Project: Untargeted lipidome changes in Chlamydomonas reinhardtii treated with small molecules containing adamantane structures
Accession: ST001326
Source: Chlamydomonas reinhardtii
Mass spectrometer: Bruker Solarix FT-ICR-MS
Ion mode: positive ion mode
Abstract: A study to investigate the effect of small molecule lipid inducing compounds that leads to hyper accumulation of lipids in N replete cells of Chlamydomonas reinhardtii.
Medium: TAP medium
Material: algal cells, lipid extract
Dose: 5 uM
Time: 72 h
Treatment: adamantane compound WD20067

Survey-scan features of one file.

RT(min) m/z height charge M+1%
26.32 838.534 6.4e6 1 57
26.32 864.541 5.8e6 1 59
26.32 795.486 4.0e6 1 57
26.32 432.314 2.7e6 2 59
26.32 906.721 2.6e6 - -
26.32 397.781 2.3e6 2 52
26.33 795.585 1.1e7 1 51
26.33 864.603 9.3e6 1 59
26.33 880.607 9.1e6 1 73
26.33 406.292 6.9e6 2 51
26.33 758.514 4.6e6 1 61
26.33 928.595 4.2e6 - -
26.33 406.307 3.7e6 2 51
26.33 419.308 3.5e6 2 64
26.33 440.317 3.1e6 2 68
26.33 906.637 2.5e6 1 62
26.33 772.569 2.1e6 - -
26.34 708.464 9.0e6 1 47
26.34 881.689 8.2e6 - -
26.34 890.688 7.5e6 - -
26.34 865.682 6.2e6 1 59
26.34 367.307 4.4e6 2 45
26.34 853.568 3.8e6 - -
26.34 244.860 3.2e6 - -
26.34 891.612 3.0e6 - -
26.34 646.609 2.6e6 - -
26.34 646.143 2.1e6 - -
26.35 734.384 5.2e6 - -
26.35 853.700 4.7e6 1 64
26.35 1928.056 4.2e6 - -
26.35 812.454 4.1e6 1 55
26.35 892.701 2.9e6 - -
26.35 862.717 2.5e6 1 58
26.35 838.475 2.3e6 1 61
26.36 732.503 7.6e6 1 50
26.36 795.539 7.2e6 1 58
26.36 760.385 3.1e6 - -
26.37 845.666 5.7e6 1 60
26.37 854.656 3.5e6 1 68
26.37 930.617 2.0e6 1 74
